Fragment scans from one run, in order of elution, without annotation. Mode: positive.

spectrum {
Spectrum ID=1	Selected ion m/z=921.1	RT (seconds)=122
m/z,int
153.8,4.0
247.7,4.3
319.6,5.0
321.6,6.9
321.6,4.5
361.6,4.4
369.7,4.3
376.2,4.7
433.5,4.7
453.5,4.0
565.3,11.0
658.3,4.6
677.2,12.4
678.2,4.4
684.4,4.6
686.8,3.8
736.0,4.7
754.3,4.5
789.1,8.8
790.1,6.1
919.5,4.4
921.0,100.0
}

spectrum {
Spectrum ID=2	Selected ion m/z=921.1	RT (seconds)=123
m/z,int
175.8,4.4
189.3,7.4
225.7,4.1
350.6,4.1
361.6,4.3
431.5,5.3
433.5,4.1
453.5,8.9
454.4,6.0
545.4,10.3
565.3,12.6
571.9,5.6
675.3,5.5
677.2,17.1
678.2,5.3
769.2,4.3
789.1,11.6
790.1,6.9
799.2,4.6
919.6,4.5
920.8,4.4
921.0,100.0
}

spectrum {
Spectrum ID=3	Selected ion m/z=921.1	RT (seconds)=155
m/z,int
165.9,2.4
185.4,2.2
229.7,2.1
256.7,2.6
370.6,2.6
389.5,2.6
419.9,2.2
431.5,2.3
433.5,3.3
451.5,2.3
453.5,4.9
545.4,2.3
563.3,2.3
565.3,9.3
566.4,2.4
584.4,2.4
647.0,2.1
677.2,7.2
678.2,2.6
725.2,2.4
789.1,10.1
921.0,100.0
}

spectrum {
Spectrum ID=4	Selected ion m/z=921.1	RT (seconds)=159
m/z,int
135.7,3.9
161.7,3.1
165.8,3.3
321.6,4.5
341.6,3.1
439.5,3.1
453.5,3.2
456.5,2.8
565.3,8.2
634.5,2.9
657.3,3.8
677.2,9.1
678.2,4.9
739.8,2.9
769.1,2.8
787.8,3.0
789.1,16.4
790.1,3.6
815.7,2.8
887.2,2.8
899.8,3.3
921.0,100.0
}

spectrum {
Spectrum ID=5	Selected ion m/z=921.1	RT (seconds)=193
m/z,int
94.9,2.7
105.7,2.3
226.8,2.9
227.7,2.4
230.7,3.5
280.8,2.2
319.6,2.3
338.6,2.3
362.6,2.9
387.6,2.5
433.5,3.2
496.5,2.3
545.4,3.4
666.0,2.5
677.2,12.2
678.2,2.7
752.6,2.3
788.4,2.3
789.1,13.0
790.1,2.4
807.1,2.9
921.0,100.0
}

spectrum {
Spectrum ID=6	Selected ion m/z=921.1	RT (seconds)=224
m/z,int
123.5,3.7
154.8,3.4
313.8,3.4
383.5,3.4
431.5,3.1
433.5,4.2
468.7,3.6
483.5,3.7
543.4,4.1
543.4,3.1
545.4,3.5
565.3,4.4
657.3,4.4
677.2,15.7
678.2,4.6
789.1,23.7
790.1,3.5
792.0,3.6
794.1,3.1
851.9,3.0
920.8,3.4
921.0,100.0
}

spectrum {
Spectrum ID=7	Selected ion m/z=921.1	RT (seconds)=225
m/z,int
174.8,3.2
212.7,2.9
215.8,3.0
241.7,3.5
290.8,3.3
319.6,5.8
321.6,5.2
379.6,3.5
409.5,3.3
413.5,3.2
433.5,7.6
460.8,3.1
545.4,5.3
565.3,7.9
677.2,9.6
678.2,4.2
700.4,3.0
742.9,3.5
789.1,10.6
790.1,6.5
791.1,3.0
921.0,100.0
}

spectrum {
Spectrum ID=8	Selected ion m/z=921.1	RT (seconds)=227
m/z,int
107.5,3.0
237.7,3.0
250.6,2.7
341.6,2.9
350.6,3.3
383.3,3.0
449.3,2.7
453.5,3.6
465.0,2.8
543.4,3.7
545.4,4.1
565.4,6.6
640.7,4.5
675.2,2.9
677.2,7.2
678.2,4.4
693.3,2.7
753.9,3.3
789.1,15.8
790.1,3.5
921.0,100.0
921.2,2.9
}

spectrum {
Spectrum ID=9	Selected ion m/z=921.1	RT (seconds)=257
m/z,int
127.5,3.5
185.8,3.2
226.7,3.4
229.7,3.5
256.7,3.3
317.6,3.5
319.6,6.1
320.3,3.8
330.6,3.8
432.5,4.1
471.1,3.4
500.9,3.9
565.3,7.4
611.8,3.7
655.3,4.6
677.2,12.6
724.2,3.7
731.5,3.7
789.1,20.3
790.1,5.0
809.7,3.3
921.0,100.0
}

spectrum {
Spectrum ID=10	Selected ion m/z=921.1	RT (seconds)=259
m/z,int
129.8,3.2
172.7,3.4
178.5,3.9
197.6,3.2
213.5,4.2
258.7,3.4
314.1,3.1
317.3,3.1
339.6,2.7
340.5,2.9
393.3,3.1
420.9,2.7
535.9,3.1
565.4,4.0
677.2,17.8
695.2,2.8
769.2,3.6
789.1,12.9
790.1,3.4
921.0,100.0
921.3,4.2
921.4,3.0
}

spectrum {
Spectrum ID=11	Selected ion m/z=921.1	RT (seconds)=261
m/z,int
247.7,3.2
332.6,2.9
381.0,3.5
410.5,3.0
431.5,3.8
453.5,5.8
545.3,5.8
550.6,2.9
565.4,9.3
569.2,3.3
629.4,3.3
654.3,3.5
675.3,3.3
677.2,8.4
678.2,3.0
679.3,2.9
698.2,3.1
769.1,3.2
789.1,12.8
790.1,3.3
879.5,3.3
921.0,100.0
}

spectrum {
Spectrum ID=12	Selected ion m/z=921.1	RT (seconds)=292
m/z,int
168.5,3.9
208.8,3.1
227.7,3.4
247.7,6.5
256.7,5.3
288.7,3.3
339.6,3.8
342.5,6.1
350.6,3.3
396.6,3.4
433.5,6.0
462.5,3.6
545.4,5.5
565.3,5.1
566.3,3.6
657.3,5.5
677.2,9.1
681.3,3.8
789.1,19.2
790.1,4.0
876.3,3.8
921.0,100.0
}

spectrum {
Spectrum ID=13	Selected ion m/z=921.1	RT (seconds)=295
m/z,int
134.9,4.0
250.6,5.1
321.6,4.2
339.6,4.4
364.0,4.4
430.8,4.0
453.5,4.2
540.2,4.0
545.4,5.2
551.9,4.3
565.3,6.9
566.3,4.4
657.2,4.0
677.2,11.4
744.9,5.1
770.1,5.2
789.1,14.1
790.1,4.1
807.1,4.9
919.2,4.3
921.0,100.0
921.1,4.7
}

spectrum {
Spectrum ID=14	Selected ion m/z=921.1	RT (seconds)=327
m/z,int
182.8,3.0
329.6,3.2
454.4,5.9
455.6,3.1
464.5,3.2
551.4,3.1
563.4,4.0
565.4,8.3
566.3,4.1
637.9,4.7
677.2,13.4
678.2,4.4
789.1,11.7
790.1,3.8
790.2,3.1
790.3,3.0
846.2,3.3
862.4,3.1
902.5,3.2
921.0,100.0
921.2,4.0
921.5,2.9
}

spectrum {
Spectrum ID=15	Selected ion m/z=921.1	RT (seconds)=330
m/z,int
121.2,3.5
155.8,3.9
211.5,3.7
249.7,3.9
264.7,3.4
299.6,3.6
321.6,4.4
333.6,3.5
342.5,3.5
348.6,3.5
379.6,3.5
543.4,4.3
565.3,8.7
677.2,13.4
678.2,5.6
710.1,3.6
769.2,3.5
789.1,14.7
790.1,4.5
791.1,3.5
921.0,100.0
921.4,3.9
}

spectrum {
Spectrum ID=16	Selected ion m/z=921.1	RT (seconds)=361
m/z,int
107.8,4.7
116.2,4.8
128.2,4.8
166.8,4.2
183.8,4.5
185.8,4.9
270.1,4.2
291.6,4.7
321.6,6.0
339.6,6.3
341.6,7.0
411.5,4.4
454.4,7.3
475.4,4.6
619.0,5.3
639.6,4.7
677.2,11.1
712.4,4.3
769.3,5.7
789.1,18.2
790.1,6.0
921.0,100.0
}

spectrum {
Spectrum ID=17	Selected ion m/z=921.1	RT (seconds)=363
m/z,int
112.1,3.7
148.6,4.0
321.6,5.6
348.6,3.2
433.5,4.3
436.5,3.3
453.5,4.7
509.2,3.2
564.4,4.2
565.3,7.1
621.5,3.4
650.4,3.7
669.0,3.4
674.6,3.8
677.2,16.9
759.0,5.0
768.8,3.2
769.2,5.0
789.1,15.1
917.4,3.2
918.6,3.4
921.0,100.0
}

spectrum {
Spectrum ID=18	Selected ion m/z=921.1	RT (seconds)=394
m/z,int
133.8,4.0
153.8,4.2
165.8,3.9
229.7,4.5
247.7,3.8
330.6,3.8
341.6,4.0
359.5,6.8
384.5,3.9
546.4,7.1
565.3,7.2
627.0,5.1
658.7,4.2
677.2,4.2
677.2,16.0
677.3,5.1
678.2,4.2
683.9,4.9
789.1,14.4
790.1,5.5
921.0,100.0
921.4,4.8
}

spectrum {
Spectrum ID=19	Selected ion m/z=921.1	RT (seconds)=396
m/z,int
127.8,4.8
220.9,5.9
249.7,5.2
321.6,6.8
322.6,5.7
334.6,5.8
369.5,4.9
453.5,4.9
565.4,8.2
566.3,5.8
675.3,6.9
677.2,9.8
678.2,5.0
690.0,5.2
691.2,4.9
693.2,5.3
743.4,6.3
788.7,6.0
789.1,15.8
866.3,6.9
921.0,100.0
921.2,5.1
}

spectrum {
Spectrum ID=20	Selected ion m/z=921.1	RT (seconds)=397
m/z,int
229.7,4.0
250.6,7.5
304.6,3.7
406.2,3.6
413.5,4.0
433.5,6.7
451.5,5.2
453.5,4.1
513.9,3.6
565.3,3.6
626.1,3.6
657.0,3.6
657.3,5.7
677.2,18.3
789.1,9.9
790.1,5.7
857.8,3.6
888.8,3.8
904.6,4.2
918.3,3.7
920.8,7.0
921.0,100.0
}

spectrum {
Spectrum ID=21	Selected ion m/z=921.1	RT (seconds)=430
m/z,int
132.8,3.3
222.4,3.6
249.7,4.6
250.6,3.4
256.7,3.7
260.8,4.6
286.6,3.9
390.6,4.4
426.3,3.9
431.5,4.9
453.5,9.8
501.4,3.9
543.4,3.9
565.3,7.3
611.3,3.4
654.2,5.6
677.2,6.2
753.6,3.5
789.1,11.7
790.1,8.9
920.9,3.9
921.0,100.0
}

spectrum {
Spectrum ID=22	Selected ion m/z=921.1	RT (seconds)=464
m/z,int
250.7,3.1
341.6,3.2
348.6,3.4
433.5,3.6
453.5,8.6
545.4,4.0
565.3,9.6
566.3,3.5
652.1,4.2
657.3,3.1
659.5,2.9
675.3,3.3
677.2,9.5
685.0,3.1
741.8,4.4
749.9,3.5
762.3,3.3
782.3,3.5
789.1,15.7
810.3,3.1
921.0,100.0
921.3,3.3
}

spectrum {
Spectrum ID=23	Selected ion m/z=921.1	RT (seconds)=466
m/z,int
138.9,3.9
172.5,3.6
204.2,4.4
229.7,3.4
369.1,3.8
413.3,3.7
433.5,3.6
453.4,3.3
454.4,3.3
456.1,3.9
565.3,10.0
586.4,4.2
655.3,6.3
658.2,3.6
675.5,4.6
677.2,10.1
678.2,4.1
678.3,3.3
736.4,3.5
789.1,9.5
790.1,5.0
921.0,100.0
}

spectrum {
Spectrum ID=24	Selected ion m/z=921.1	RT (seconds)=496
m/z,int
178.8,3.9
208.7,4.9
226.8,4.8
259.2,4.0
304.5,5.1
341.6,6.5
378.9,4.7
433.5,7.3
481.5,4.5
507.7,4.7
565.4,6.9
655.3,3.9
657.3,4.3
677.2,6.6
678.2,7.7
727.9,3.9
733.4,4.0
738.2,4.1
776.8,4.5
789.1,14.6
903.7,4.8
921.0,100.0
}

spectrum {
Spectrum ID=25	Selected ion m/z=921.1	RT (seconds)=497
m/z,int
96.8,3.4
139.7,3.4
165.8,3.6
245.7,3.2
295.3,3.7
321.6,3.9
328.7,4.0
354.7,3.2
371.6,3.2
431.5,3.5
451.1,3.8
457.2,3.2
473.1,3.9
624.8,3.3
655.1,3.4
677.2,9.8
769.1,3.4
787.4,3.6
789.1,14.7
807.1,3.3
888.4,3.7
921.0,100.0
}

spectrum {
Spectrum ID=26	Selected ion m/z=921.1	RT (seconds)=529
m/z,int
134.9,5.7
154.0,5.3
154.8,6.0
261.1,4.8
312.7,5.8
319.6,9.9
357.6,5.2
453.4,7.6
463.3,5.0
543.4,10.3
546.3,5.1
564.4,5.2
565.3,5.9
655.3,7.2
657.3,8.4
677.2,13.0
716.7,5.0
723.8,6.0
734.9,5.5
789.1,13.8
805.8,4.9
921.0,100.0
}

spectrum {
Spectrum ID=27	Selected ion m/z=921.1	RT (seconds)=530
m/z,int
255.7,3.9
299.8,4.6
321.6,5.1
358.5,3.9
383.1,4.2
422.7,5.9
433.5,5.7
452.4,4.3
453.5,6.6
563.3,3.9
565.3,10.2
657.3,5.0
677.2,7.6
678.2,4.0
722.1,4.1
789.1,14.6
789.8,4.0
790.1,5.7
791.1,3.9
807.4,3.9
808.1,3.9
921.0,100.0
}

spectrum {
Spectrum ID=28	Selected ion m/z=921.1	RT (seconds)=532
m/z,int
175.8,5.6
219.6,3.6
253.9,3.8
319.6,3.6
321.5,4.4
433.5,4.3
479.8,3.7
565.3,10.5
592.1,4.4
648.2,3.7
654.8,3.8
655.5,3.8
657.3,4.0
677.2,12.6
678.2,5.7
694.6,4.2
789.1,13.9
790.1,10.2
887.5,3.7
921.0,100.0
921.2,7.1
921.4,3.9
}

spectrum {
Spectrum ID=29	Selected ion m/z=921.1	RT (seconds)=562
m/z,int
134.8,3.2
296.1,3.1
361.9,3.2
371.4,3.4
371.5,3.8
389.1,4.0
463.5,4.1
545.4,4.0
563.4,3.5
565.3,6.4
635.3,3.4
638.4,3.5
662.0,3.2
671.1,4.6
677.2,7.3
678.2,6.9
762.9,3.5
787.3,3.2
789.1,12.7
791.1,3.7
878.4,3.5
921.0,100.0
}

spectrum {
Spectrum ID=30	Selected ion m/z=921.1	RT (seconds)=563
m/z,int
167.0,5.8
221.7,6.0
237.7,4.6
253.5,5.9
273.1,5.3
341.6,6.3
349.6,4.9
433.5,7.4
545.4,5.1
547.4,5.0
565.3,4.8
566.4,4.7
604.4,4.6
657.3,5.4
677.4,4.9
718.2,4.9
747.3,5.0
789.1,8.4
790.1,6.5
919.5,6.5
920.8,4.8
921.0,100.0
}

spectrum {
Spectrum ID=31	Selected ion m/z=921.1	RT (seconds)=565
m/z,int
165.8,4.4
194.6,4.7
229.7,4.4
250.6,4.8
301.6,5.8
350.6,5.0
371.5,5.7
403.5,5.4
453.5,9.4
564.3,5.2
565.3,15.1
566.3,4.8
584.8,4.8
601.1,5.3
637.3,5.0
677.2,15.3
678.2,6.5
789.1,18.8
790.1,6.7
807.2,5.0
836.8,4.7
921.0,100.0
}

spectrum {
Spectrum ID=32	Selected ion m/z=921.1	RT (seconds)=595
m/z,int
132.8,4.6
165.0,5.7
174.8,4.5
221.7,5.4
223.9,4.9
234.7,5.6
250.6,4.5
256.7,4.8
321.6,7.4
454.4,5.3
543.4,4.5
545.4,6.7
596.2,4.9
620.7,5.6
657.3,6.7
675.2,6.4
677.2,6.4
740.9,4.6
789.1,7.7
790.1,4.8
870.1,5.7
921.0,100.0
}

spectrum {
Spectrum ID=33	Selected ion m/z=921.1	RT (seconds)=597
m/z,int
185.7,4.3
218.3,4.8
250.6,5.4
330.6,4.4
341.6,4.9
342.5,4.7
431.3,4.6
544.4,4.2
565.4,4.8
566.3,4.8
657.3,5.4
677.2,14.4
677.3,5.8
759.0,4.5
761.4,4.5
789.1,9.0
790.1,6.1
802.7,4.3
911.4,4.2
919.2,4.8
920.9,4.6
921.0,100.0
}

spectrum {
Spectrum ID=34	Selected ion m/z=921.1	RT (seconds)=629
m/z,int
160.9,4.2
229.7,5.1
316.6,5.7
371.5,5.2
451.5,4.1
453.5,6.6
454.4,8.9
473.4,4.3
488.3,4.2
548.4,4.1
565.3,5.9
608.1,5.7
637.7,6.1
677.2,9.7
707.2,4.1
708.3,5.1
764.3,4.3
769.3,4.9
789.1,15.3
790.1,9.5
921.0,100.0
921.2,4.6
}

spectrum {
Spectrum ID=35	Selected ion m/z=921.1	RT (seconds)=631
m/z,int
100.5,6.0
105.6,4.4
106.8,4.9
247.7,8.2
250.8,5.5
328.6,5.4
336.3,4.6
433.5,5.2
515.4,5.0
530.9,6.2
565.3,8.2
614.3,4.6
661.7,4.4
668.8,4.6
675.2,5.6
677.2,7.1
752.9,5.5
789.1,12.5
790.1,8.7
823.2,6.0
860.8,4.8
921.0,100.0
}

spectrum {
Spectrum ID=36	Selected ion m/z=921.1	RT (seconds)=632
m/z,int
166.8,6.0
211.6,5.7
214.8,5.5
225.9,5.5
227.7,6.5
249.7,5.0
260.7,5.8
321.6,9.3
339.6,5.7
375.5,6.0
453.5,8.5
461.5,5.5
545.4,7.6
565.3,7.6
678.3,7.1
696.5,5.2
710.9,5.8
789.1,15.1
790.1,5.5
804.2,5.8
807.5,5.2
921.0,100.0
}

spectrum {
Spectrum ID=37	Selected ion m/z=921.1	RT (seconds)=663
m/z,int
229.7,4.6
237.7,5.3
247.7,5.2
291.3,5.7
340.1,5.3
406.6,4.6
453.5,6.4
469.3,4.8
534.1,5.0
534.9,5.8
545.4,10.1
565.3,5.4
566.3,5.1
601.6,5.8
658.3,5.0
675.3,5.2
677.2,4.8
763.9,4.5
789.1,14.1
791.1,5.1
845.5,5.9
921.0,100.0
}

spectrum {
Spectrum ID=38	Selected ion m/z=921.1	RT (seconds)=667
m/z,int
175.8,5.4
255.0,5.4
321.2,4.8
330.6,5.4
332.6,4.4
350.6,4.5
382.7,4.5
433.5,4.4
451.5,5.8
453.5,8.6
454.4,4.6
529.7,4.7
565.4,5.2
646.0,4.4
677.2,14.1
690.9,4.7
693.8,5.2
750.8,4.8
789.1,8.2
917.5,4.4
921.0,100.0
921.1,6.0
}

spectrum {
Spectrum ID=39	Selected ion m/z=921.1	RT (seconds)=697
m/z,int
176.0,3.9
214.8,3.6
241.7,3.7
388.4,5.0
433.5,3.6
454.4,4.2
502.3,3.7
525.4,3.7
545.3,6.2
563.1,3.6
565.4,6.3
566.4,3.9
581.2,3.8
636.4,3.7
643.0,4.1
677.2,5.9
678.2,5.7
692.1,4.1
769.1,5.8
789.1,18.7
918.7,3.9
921.0,100.0
}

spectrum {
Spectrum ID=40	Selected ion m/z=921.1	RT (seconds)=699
m/z,int
134.9,8.8
209.7,7.5
256.7,5.6
268.7,6.1
303.4,5.6
328.6,5.7
339.6,5.8
382.5,8.7
454.4,5.7
510.3,6.1
523.4,6.0
530.6,7.3
543.4,6.0
557.7,6.2
677.2,10.7
681.7,5.6
717.1,6.5
778.3,6.2
789.1,9.8
790.1,12.8
808.9,6.0
921.0,100.0
}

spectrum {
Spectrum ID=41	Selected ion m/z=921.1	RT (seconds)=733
m/z,int
175.8,7.1
220.7,6.8
247.7,5.5
249.7,5.6
321.6,5.6
339.6,6.8
341.6,6.9
370.8,5.5
371.5,5.8
453.4,6.2
488.8,6.6
537.7,6.6
558.5,6.2
657.3,8.1
677.2,11.1
678.5,5.9
719.7,6.2
760.2,6.6
789.1,16.5
790.1,8.1
921.0,100.0
921.1,7.2
}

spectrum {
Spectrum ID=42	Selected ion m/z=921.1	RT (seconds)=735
m/z,int
143.8,9.4
195.5,6.1
250.7,6.2
292.8,6.1
346.7,6.7
358.5,6.7
388.4,6.2
453.5,7.2
474.6,6.5
486.8,8.4
515.7,8.7
526.7,7.8
565.3,9.7
637.1,6.5
657.2,6.1
677.2,13.9
682.2,6.1
683.0,6.2
789.1,13.5
790.1,7.2
921.0,100.0
921.1,12.9
}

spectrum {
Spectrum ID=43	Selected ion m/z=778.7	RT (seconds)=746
m/z,int
108.9,7.0
126.9,7.1
148.9,8.1
184.8,7.3
206.9,6.8
210.9,7.0
212.9,6.7
242.8,8.6
248.9,6.7
257.8,7.7
274.8,8.0
282.8,13.2
345.8,7.4
346.0,6.8
396.8,6.7
409.7,6.7
500.7,17.8
518.7,27.9
518.8,7.8
574.8,6.5
616.7,8.9
778.6,100.0
}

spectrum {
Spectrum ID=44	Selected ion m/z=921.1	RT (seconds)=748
m/z,int
158.8,6.5
175.8,6.1
226.7,7.4
248.7,9.3
250.6,10.9
283.8,7.0
336.2,6.1
419.3,6.1
500.7,8.6
565.3,9.9
586.9,6.3
637.3,7.0
658.6,7.6
662.6,13.1
677.2,13.3
750.1,6.9
789.1,12.7
819.4,7.6
911.4,6.2
918.5,32.1
919.5,10.4
921.0,100.0
}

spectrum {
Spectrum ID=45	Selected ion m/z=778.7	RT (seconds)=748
m/z,int
144.9,7.2
224.9,10.4
242.8,7.6
260.9,6.9
282.8,8.1
282.8,8.7
288.6,8.1
300.6,7.1
330.7,6.9
334.9,12.4
338.8,6.6
410.8,7.6
427.4,7.4
489.7,9.1
500.7,25.2
501.7,18.0
502.7,13.4
518.7,17.0
519.7,18.7
574.4,7.6
734.7,6.7
778.6,100.0
}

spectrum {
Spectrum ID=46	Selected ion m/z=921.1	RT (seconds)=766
m/z,int
109.0,5.9
134.9,8.1
226.7,15.6
269.6,6.2
277.5,6.4
286.6,7.2
332.8,10.8
361.6,6.2
366.5,6.9
428.9,6.1
451.5,6.1
453.5,11.5
490.3,6.2
543.4,8.1
565.4,8.5
587.3,6.4
675.3,8.1
677.2,12.7
782.9,6.1
789.1,16.3
917.3,6.8
921.0,100.0
}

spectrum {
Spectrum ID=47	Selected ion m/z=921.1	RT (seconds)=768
m/z,int
140.0,7.0
156.3,9.6
158.8,6.6
180.6,7.5
226.7,9.1
247.4,6.8
321.6,7.1
328.9,7.1
337.3,6.6
342.8,8.3
356.8,7.1
446.8,8.3
479.7,7.6
565.3,11.8
566.3,10.0
574.2,7.6
587.9,6.6
675.3,7.0
677.2,26.1
789.1,36.3
854.7,8.1
921.0,100.0
}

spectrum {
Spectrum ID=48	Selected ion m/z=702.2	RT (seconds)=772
m/z,int
158.8,21.9
158.8,8.2
193.0,10.9
197.5,6.2
197.8,9.2
226.7,100.0
229.4,5.9
265.7,6.9
286.9,5.5
294.6,6.2
355.8,5.5
362.5,9.4
390.8,5.4
430.4,5.2
440.8,6.5
446.9,12.6
447.8,5.7
474.8,6.7
503.3,5.7
514.8,6.2
702.0,5.9
}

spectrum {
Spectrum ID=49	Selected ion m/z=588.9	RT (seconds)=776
m/z,int
131.0,16.0
152.8,10.0
158.8,8.6
173.4,12.1
199.4,7.4
215.0,9.4
232.3,12.3
252.1,8.4
295.7,9.8
303.9,84.3
304.9,93.7
305.9,18.6
306.9,10.8
308.0,9.0
309.0,9.6
370.8,9.6
528.8,8.2
554.8,9.0
555.8,8.6
564.4,8.6
586.9,15.7
588.8,100.0
}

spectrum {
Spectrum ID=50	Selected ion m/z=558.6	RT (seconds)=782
m/z,int
124.9,3.1
132.8,3.2
150.9,3.7
158.8,5.3
159.8,3.9
190.8,3.2
204.7,3.9
206.8,4.9
224.8,3.2
225.5,5.1
225.8,3.7
226.7,5.0
348.4,3.8
356.8,4.2
356.9,5.0
372.7,3.4
553.6,3.4
554.9,3.2
556.9,5.1
558.5,100.0
558.8,3.4
558.9,3.6
}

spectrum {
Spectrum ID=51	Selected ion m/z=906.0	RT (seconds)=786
m/z,int
130.1,6.2
145.4,5.2
158.8,19.7
158.8,6.9
173.0,5.1
174.5,4.8
186.2,6.1
226.7,100.0
227.7,6.8
283.0,5.3
294.6,6.1
311.6,5.5
336.8,4.8
362.5,23.4
367.1,5.4
370.8,4.8
430.4,27.2
590.7,5.0
600.8,5.3
702.3,6.1
902.2,5.2
903.2,5.6
}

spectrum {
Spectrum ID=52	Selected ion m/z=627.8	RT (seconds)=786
m/z,int
107.9,7.2
181.5,7.4
204.7,6.0
218.7,5.8
220.9,8.1
225.4,8.7
226.7,13.4
262.6,10.2
293.8,7.2
336.6,9.4
370.8,8.5
401.8,6.9
518.3,6.9
532.6,6.5
549.4,6.0
585.9,6.9
591.2,7.1
592.3,7.2
623.9,6.5
624.7,6.5
624.8,7.4
627.7,100.0
}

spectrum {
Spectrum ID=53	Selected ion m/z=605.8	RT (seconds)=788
m/z,int
148.9,7.3
226.7,8.1
231.9,7.8
265.7,12.7
289.8,7.3
298.6,7.2
321.9,7.0
336.6,7.2
341.0,9.4
542.8,7.3
561.7,8.6
568.8,7.2
569.7,10.1
581.1,7.2
591.1,10.6
598.6,8.1
601.8,7.2
602.8,50.3
602.9,7.5
603.8,23.8
603.9,7.0
605.7,100.0
}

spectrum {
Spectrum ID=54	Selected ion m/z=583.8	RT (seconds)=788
m/z,int
132.9,2.9
187.9,3.2
243.7,4.7
282.0,5.2
285.8,2.7
302.9,2.7
328.9,3.3
396.1,3.4
418.7,2.8
454.8,2.6
486.8,3.1
487.2,3.1
514.8,3.8
547.7,3.4
564.7,2.8
580.7,2.9
580.8,5.0
581.5,4.0
583.6,3.3
583.7,100.0
583.9,2.6
584.2,4.8
}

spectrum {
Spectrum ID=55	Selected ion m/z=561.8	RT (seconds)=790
m/z,int
103.9,7.4
151.0,7.9
192.7,9.4
226.7,7.2
304.8,8.5
311.8,6.9
333.9,9.0
368.8,7.5
370.8,7.4
377.8,7.2
463.5,7.5
486.8,7.7
514.8,19.4
543.4,10.2
554.4,7.4
557.5,7.5
557.8,7.9
558.8,66.5
558.9,8.7
559.8,29.2
559.9,15.2
561.8,100.0
}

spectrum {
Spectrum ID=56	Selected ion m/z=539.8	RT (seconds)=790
m/z,int
111.0,5.0
129.8,7.1
132.8,5.4
143.9,8.2
158.8,11.5
174.7,4.7
176.9,4.7
197.8,6.8
226.7,4.7
244.0,5.1
265.7,4.7
266.7,4.7
287.7,6.2
317.8,5.4
384.8,5.9
400.9,4.7
435.8,4.8
537.0,4.8
537.8,5.5
537.9,9.1
538.0,5.1
539.8,100.0
}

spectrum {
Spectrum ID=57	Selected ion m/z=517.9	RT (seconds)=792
m/z,int
137.4,5.2
158.8,11.3
161.2,5.9
210.2,4.7
226.7,7.3
252.8,4.8
306.8,5.5
321.6,4.7
336.5,5.2
356.4,5.4
362.5,5.6
384.8,11.5
399.8,4.5
406.9,4.8
408.8,4.4
477.8,5.1
485.3,4.4
513.9,5.1
514.8,27.7
515.8,16.0
517.7,5.8
517.8,100.0
}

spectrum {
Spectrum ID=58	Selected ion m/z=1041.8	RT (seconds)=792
m/z,int
136.1,8.3
204.9,7.6
226.7,100.0
294.6,25.4
362.5,46.0
366.5,7.4
368.8,6.9
382.9,7.4
401.8,6.6
412.8,6.6
430.4,34.0
471.4,7.6
509.1,7.1
512.3,7.4
526.8,6.8
579.3,6.9
715.1,8.8
785.5,8.1
970.6,7.3
986.9,9.1
1036.6,8.3
1039.9,7.4
}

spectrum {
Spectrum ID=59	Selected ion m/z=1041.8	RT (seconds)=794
m/z,int
113.1,6.2
134.3,7.2
158.8,7.6
219.4,6.6
226.7,100.0
227.4,7.9
227.7,9.8
246.9,7.7
265.7,6.6
270.4,8.2
328.6,7.7
362.5,30.8
363.5,6.9
430.4,28.6
431.4,10.3
493.6,6.2
498.4,14.6
566.3,15.8
576.6,6.3
674.8,6.3
758.7,7.0
837.9,7.7
}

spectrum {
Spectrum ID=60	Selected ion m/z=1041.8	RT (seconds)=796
m/z,int
123.3,7.0
147.7,8.5
158.8,18.5
160.9,6.9
179.9,9.4
225.6,6.6
226.7,100.0
227.7,9.2
294.6,22.7
362.5,45.6
366.5,7.8
412.8,8.3
430.4,27.2
446.6,8.5
496.3,6.6
498.4,8.0
559.3,7.8
634.2,8.1
678.5,7.2
702.1,8.1
794.0,7.0
967.3,7.5
}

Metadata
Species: Coussarea curvigemmia
Mass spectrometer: impact
Preparation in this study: Plant extracts analysed at 10x, 20x or 100x dilution by LC-MS/MS on a Bruker impact QTOF.
Dose: 100x dilution
Material: plant extract
Study: Psychotria Plant Extracts
Accession: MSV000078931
